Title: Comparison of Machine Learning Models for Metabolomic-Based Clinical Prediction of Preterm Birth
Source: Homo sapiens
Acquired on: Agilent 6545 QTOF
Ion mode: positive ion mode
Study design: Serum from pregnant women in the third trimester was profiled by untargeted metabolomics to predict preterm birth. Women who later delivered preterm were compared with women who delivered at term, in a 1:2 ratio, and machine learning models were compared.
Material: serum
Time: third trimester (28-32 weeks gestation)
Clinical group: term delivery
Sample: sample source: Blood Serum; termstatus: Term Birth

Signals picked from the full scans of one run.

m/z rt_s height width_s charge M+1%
216.196 139 6.5e2 10 - -
155.068 142 6.7e2 7 - -
164.032 142 8.9e2 7 - -
149.020 142 6.3e2 7 - -
141.958 143 3.0e3 110 - -
160.097 143 6.8e2 5 - -
237.120 144 6.3e2 4 - -
107.950 144 8.3e2 55 - -
188.127 145 5.8e2 8 - -
111.091 146 1.2e3 5 - -
367.149 146 7.0e2 7 - -
195.082 146 4.0e3 17 1 11
130.086 146 2.6e3 8 - -
229.104 146 8.2e2 13 - -
136.075 146 1.5e3 6 - -
247.105 147 7.0e2 11 - -
234.133 147 2.8e3 11 1 14
224.089 147 9.8e2 7 - -
334.173 147 7.6e2 9 - -
279.100 147 6.9e2 12 - -
192.065 148 1.2e3 6 - -
94.065 148 7.1e2 8 - -
163.034 148 2.4e3 5 - -
152.068 148 1.5e3 8 - -
202.144 149 3.5e3 8 - -
201.073 149 1.7e3 7 - -
215.053 149 7.0e2 11 - -
210.095 149 6.7e2 8 - -
168.063 149 1.2e3 7 - -
211.107 149 6.5e2 9 - -
243.083 149 2.1e3 12 1 13
227.186 149 1.5e3 8 - -
224.126 150 8.1e2 8 - -
365.167 150 7.3e2 9 - -
275.109 150 6.2e2 17 - -
226.104 151 1.0e3 7 - -
280.091 151 1.9e3 7 - -
172.096 152 2.1e3 6 - -
191.079 152 7.3e2 11 - -
93.070 152 1.7e3 7 - -
148.076 152 6.1e2 8 - -
283.165 152 1.9e3 8 - -
118.065 152 1.0e3 8 - -
225.123 152 6.7e2 13 - -
91.054 153 3.1e3 7 - -
296.080 153 1.3e3 7 - -
77.039 153 1.2e3 7 - -
150.063 153 6.6e2 7 - -
250.038 153 1.1e3 8 - -
119.072 153 9.4e2 6 - -
102.046 154 1.5e3 7 - -
105.069 154 1.3e3 7 - -
282.119 154 1.8e3 5 - -
266.010 154 7.3e2 7 - -
328.138 156 2.0e3 19 - -
113.049 156 6.7e2 7 - -
324.160 156 1.8e3 9 - -
471.230 156 1.0e3 10 - -
211.056 156 6.4e2 14 - -
265.154 157 1.1e3 5 - -
310.127 157 7.2e2 16 - -
189.043 157 4.2e3 6 1 9
124.064 157 8.9e2 5 - -
281.091 157 6.3e2 6 - -
118.046 157 2.8e3 6 - -
87.080 157 1.7e3 6 - -
175.107 157 1.2e3 9 - -
273.094 157 7.1e2 9 - -
92.536 158 2.6e3 6 - -
199.058 159 3.6e3 10 - -
173.080 159 9.6e2 10 - -
221.126 159 9.3e2 4 - -
184.028 159 8.8e2 6 - -
221.090 159 8.3e2 8 - -
222.127 159 5.8e2 7 - -
224.089 159 1.2e3 7 - -
90.028 159 1.0e3 7 - -
203.053 160 1.6e3 7 - -
214.077 160 2.0e3 9 - -
133.105 161 1.6e3 8 - -
106.041 162 6.3e2 8 - -
90.091 162 3.5e3 8 - -
80.993 162 6.6e2 52 - -
285.178 162 3.0e3 5 1 12
114.091 162 1.8e3 8 - -
78.997 162 1.6e3 54 - -
158.118 162 1.4e3 5 - -
204.123 163 1.7e3 6 - -
203.118 163 6.7e2 6 - -
261.059 163 6.3e2 8 - -
97.007 164 8.3e2 96 - -
216.054 164 5.7e2 7 - -
125.071 164 1.2e3 6 - -
170.081 165 6.8e2 8 - -
193.066 165 6.7e2 7 - -
180.101 165 8.7e2 6 - -
190.143 165 7.4e2 6 - -
186.074 166 1.3e3 5 - -
217.104 166 9.4e2 7 - -
102.970 167 2.1e3 147 - -
158.962 167 1.8e3 97 - -
125.060 167 9.3e2 6 - -
139.075 167 5.8e2 5 - -
187.094 167 1.4e3 6 - -
185.042 167 7.5e2 7 - -
205.044 167 4.0e3 5 - -
120.531 167 1.1e3 6 - -
146.041 168 8.0e2 6 - -
326.243 168 1.1e3 4 - -
164.068 169 1.5e3 8 - -
295.127 169 6.3e2 10 - -
90.008 169 7.8e2 51 - -
169.084 169 6.6e2 10 - -
184.040 170 1.3e3 7 - -
219.113 170 6.8e2 4 - -
334.173 170 2.3e3 5 1 15
185.078 170 2.3e3 7 - -
224.126 170 1.5e3 5 - -
205.094 170 1.2e3 7 - -
123.092 170 1.0e3 25 - -
307.162 171 2.8e3 6 1 15
299.159 171 1.6e3 6 - -
240.084 171 1.2e3 7 - -
61.508 171 6.0e2 48 - -
216.123 171 5.8e2 5 - -
263.080 171 5.7e2 4 - -
147.052 172 1.1e3 7 - -
171.063 172 2.7e3 6 - -
320.157 172 2.6e3 5 - -
128.951 172 7.1e2 28 - -
182.079 173 1.1e3 6 - -
207.088 173 3.7e3 5 - -
224.090 173 1.6e3 7 - -
215.089 173 1.3e3 5 - -
277.115 173 6.2e2 11 - -
130.065 173 9.9e2 13 - -
217.087 174 1.0e3 3 - -
257.149 174 7.6e2 7 - -
377.140 174 6.8e2 4 - -
311.123 174 6.1e2 7 - -
167.067 175 3.1e3 4 - -
84.959 175 2.6e3 167 - -
200.071 175 9.5e2 4 - -
152.107 175 6.5e2 5 - -
302.147 175 2.7e3 6 1 14
319.139 175 1.7e3 5 - -
244.154 176 1.6e3 3 - -
198.074 176 6.2e2 7 - -
130.966 176 9.2e2 102 - -
218.138 176 6.3e2 3 - -
243.083 177 3.0e3 6 - -
209.078 177 1.6e3 5 - -
194.078 177 1.1e3 7 - -
102.091 177 3.6e3 5 - -
164.068 177 2.0e3 5 - -
126.091 177 1.0e3 5 - -
133.052 177 6.4e2 4 - -
117.039 178 1.4e3 4 - -
107.541 178 9.5e2 4 - -
279.074 178 1.5e3 4 - -
203.139 178 6.6e2 5 - -
116.070 178 2.7e3 5 - -
181.047 178 1.9e3 7 - -
219.054 178 1.7e3 4 - -
155.068 179 1.0e3 11 - -
138.053 179 4.4e3 5 - -
229.104 179 4.2e3 17 - -
125.107 179 3.6e3 4 1 9
273.094 179 1.6e3 5 - -
264.613 179 1.5e3 3 2 34
228.120 180 3.0e3 4 - -
220.118 180 1.4e3 4 - -
180.063 180 1.2e3 16 - -
108.080 180 8.5e2 5 - -
242.100 180 2.5e3 4 - -
379.711 180 2.3e3 3 2 38
176.068 180 8.2e2 3 - -
395.177 181 1.5e3 7 - -
245.099 181 3.8e3 5 1 11
70.012 181 3.2e3 52 - -
231.084 181 2.5e3 5 - -
437.311 181 2.3e3 4 1 20
289.125 181 1.2e3 4 - -
309.141 181 6.9e2 7 - -
121.521 181 6.8e2 4 - -
244.129 181 6.7e2 6 - -
223.107 182 8.4e2 5 - -
214.143 182 6.4e2 5 - -
111.044 182 6.6e2 4 - -
249.064 182 5.8e2 4 - -
249.160 182 3.1e3 5 1 13
305.120 182 2.3e3 6 - -
173.078 182 8.4e2 5 - -
291.131 182 6.9e2 8 - -
387.199 182 5.9e2 8 - -
146.118 183 8.8e2 3 - -
210.074 183 6.1e2 10 - -
226.105 183 3.0e3 5 - -
218.138 183 6.8e2 6 - -
231.120 183 4.4e3 3 1 10
572.340 183 1.3e3 4 1 32
238.106 184 1.1e3 5 - -
254.136 184 7.3e2 5 - -
257.099 184 3.1e3 7 - -
171.099 184 2.8e3 4 - -
334.111 184 1.5e3 3 - -
254.099 184 7.7e2 6 - -
351.151 184 6.9e2 5 - -
387.087 184 5.8e2 3 - -
110.012 184 5.8e2 4 - -
176.074 185 4.3e3 5 - -
451.105 185 3.4e3 2 1 12
151.040 185 2.5e3 4 2 16
337.172 185 2.4e3 6 1 17
185.079 185 2.2e3 5 - -
293.147 185 1.9e3 3 1 20
343.098 185 1.7e3 2 - -
288.031 185 1.5e3 3 - -
192.100 185 1.4e3 3 - -
163.034 185 1.3e3 5 - -
265.024 185 1.1e3 4 - -
311.065 185 9.1e2 3 - -
280.091 185 8.7e2 3 - -
223.055 185 8.1e2 2 - -
405.098 185 6.2e2 3 - -
131.028 185 6.2e2 4 - -
229.068 185 3.4e3 4 1 10
261.012 185 2.8e3 2 - -
156.037 185 2.8e3 3 2 14
225.036 185 2.8e3 3 - -
339.027 185 1.8e3 3 - -
119.018 185 1.7e3 4 - -
90.976 185 1.5e3 3 - -
203.054 185 1.1e3 3 - -
107.966 185 8.6e2 3 - -
263.009 185 6.9e2 2 - -
420.210 185 6.7e2 5 - -
279.131 185 3.2e3 7 1 13
320.165 185 1.0e3 15 - -
200.046 185 9.9e2 3 - -
465.246 185 8.3e2 5 - -
169.097 186 6.3e2 4 - -
201.073 186 2.4e3 7 - -
239.089 186 9.4e2 3 - -
144.102 186 1.2e3 5 - -
357.077 186 1.0e3 3 - -
259.115 187 8.8e2 17 - -
129.554 187 1.0e3 3 - -
110.059 187 7.6e2 6 - -
244.190 187 6.3e2 4 - -
263.080 188 1.4e3 3 - -
155.065 188 1.0e3 4 - -
253.152 188 1.4e3 4 - -
109.041 188 7.1e2 4 - -
124.076 189 7.0e2 5 - -
219.054 189 4.1e3 5 1 8
224.090 189 2.3e3 8 - -
107.541 189 1.8e3 5 - -
144.081 189 7.8e2 6 - -
282.131 189 7.4e2 5 - -
133.051 189 1.2e3 5 - -
87.028 189 9.5e2 5 - -
224.127 189 6.5e2 5 - -
218.138 190 6.2e2 4 - -
471.230 190 1.2e3 4 - -
263.136 190 8.5e2 4 - -
277.123 190 7.4e2 8 - -
237.655 190 5.8e2 4 - -
227.139 191 3.9e3 4 - -
178.122 191 9.6e2 4 - -
242.100 191 1.0e3 6 - -
155.069 191 8.6e2 3 - -
135.536 191 5.8e2 3 - -
195.110 191 2.3e3 4 1 15
461.240 192 1.4e3 3 - -
287.109 192 1.0e3 4 - -
513.303 192 6.6e2 11 - -
152.107 192 6.0e2 3 - -
176.128 192 8.2e2 4 - -
146.118 192 1.3e3 4 - -
118.122 192 9.1e2 126 - -
100.112 192 7.8e2 5 - -
185.128 193 3.7e3 3 1 12
126.091 193 7.3e2 4 - -
348.188 193 6.2e2 5 - -
379.183 193 5.7e2 4 - -
255.133 193 5.7e2 6 - -
380.253 193 9.7e2 4 - -
208.095 193 4.3e3 10 1 10
239.031 193 7.2e2 4 - -
168.101 194 9.0e2 6 - -
247.127 194 6.2e2 4 - -
334.173 194 7.1e2 4 - -
266.100 194 6.1e2 6 - -
81.520 194 4.3e3 51 - -
143.070 194 9.3e2 4 - -
215.089 195 2.8e3 4 1 11
214.143 195 1.8e3 4 - -
121.028 195 5.9e2 4 - -
237.084 195 1.9e3 4 - -
183.099 195 5.9e2 5 - -
268.116 196 4.3e3 9 - -
257.099 196 3.0e3 5 - -
175.034 196 6.8e2 4 - -
140.107 196 3.9e3 3 1 10
201.073 196 1.4e3 6 - -
165.112 196 1.1e3 3 - -
276.143 196 8.6e2 5 - -
335.157 196 1.4e3 6 - -
491.655 196 1.2e3 3 2 41
196.095 196 9.2e2 13 - -
472.682 196 5.9e2 4 - -
303.140 197 2.5e3 4 1 11
220.146 197 1.8e3 4 1 16
164.068 197 1.0e3 7 - -
283.165 197 2.0e3 11 1 16
185.115 197 1.8e3 3 - -
244.128 197 1.7e3 4 - -
189.075 197 1.3e3 4 - -
243.120 198 1.3e3 4 - -
250.105 198 2.7e3 4 1 12
68.993 199 1.3e3 52 - -
232.154 199 8.2e2 5 - -
222.112 199 6.6e2 7 - -
209.078 199 3.1e3 4 - -
191.092 199 1.3e3 3 - -
184.133 199 6.8e2 3 - -
181.084 199 3.6e3 5 - -
211.094 199 2.6e3 12 - -
187.076 200 7.6e2 4 - -
152.107 200 5.9e2 8 - -
225.073 200 2.7e3 5 1 10
199.058 200 2.3e3 4 - -
582.298 200 2.3e3 4 1 30
195.074 200 1.6e3 4 - -
195.113 200 1.0e3 4 - -
192.099 200 9.1e2 4 - -
197.128 200 7.0e2 4 - -
280.128 200 5.9e2 4 - -
624.371 200 5.8e2 5 - -
260.149 201 1.1e3 5 - -
191.029 201 9.8e2 3 - -
169.047 201 6.4e2 3 - -
324.141 201 5.9e2 3 - -
127.075 201 2.8e3 4 - -
247.049 201 1.4e3 4 - -
113.523 201 7.0e2 3 - -
145.086 201 6.3e2 4 - -
182.079 202 2.4e3 4 - -
351.151 202 1.3e3 6 - -
267.131 202 1.2e3 3 - -
289.125 202 7.9e2 5 - -
167.997 202 5.9e2 3 - -
432.209 202 3.7e3 4 - -
275.085 202 1.6e3 3 - -
167.067 202 5.7e2 6 - -
367.149 202 3.9e3 6 1 15
367.183 202 3.4e3 5 1 15
277.116 202 1.8e3 7 - -
334.173 202 1.7e3 3 1 18
163.034 202 1.6e3 4 - -
171.099 202 1.6e3 3 - -
425.188 203 4.0e3 2 1 15
485.358 203 4.0e3 3 1 20
184.097 203 3.4e3 3 - -
202.108 203 2.0e3 3 - -
170.082 203 1.2e3 3 - -
521.333 203 1.2e3 3 1 23
316.163 203 8.4e2 5 - -
398.177 203 5.7e2 2 - -
395.178 203 1.3e3 5 - -
437.311 203 1.1e3 3 - -
211.144 203 5.8e2 4 - -
321.141 204 4.2e3 3 1 14
178.084 204 3.9e3 6 1 9
299.159 204 1.7e3 3 - -
225.122 204 1.2e3 3 - -
267.169 204 1.2e3 3 - -
245.092 204 8.1e2 3 - -
156.102 204 7.3e2 8 - -
683.408 204 6.1e2 6 - -
187.088 205 3.6e3 3 - -
139.051 205 9.7e2 3 - -
358.182 205 9.0e2 2 - -
256.175 205 8.0e2 3 - -
239.148 205 2.2e3 3 - -
323.100 205 5.7e2 3 - -
166.085 205 4.0e3 5 1 8
373.192 205 1.1e3 19 - -
73.065 205 9.8e2 3 - -
133.051 205 9.7e2 2 - -
89.060 205 8.2e2 3 - -
228.092 205 5.8e2 2 - -
107.541 206 1.3e3 3 - -
173.018 206 1.3e3 3 - -
111.044 206 1.1e3 4 - -
87.028 206 9.5e2 3 - -
548.379 206 8.6e2 9 - -
180.063 206 8.6e2 7 - -
205.045 206 7.0e2 5 - -
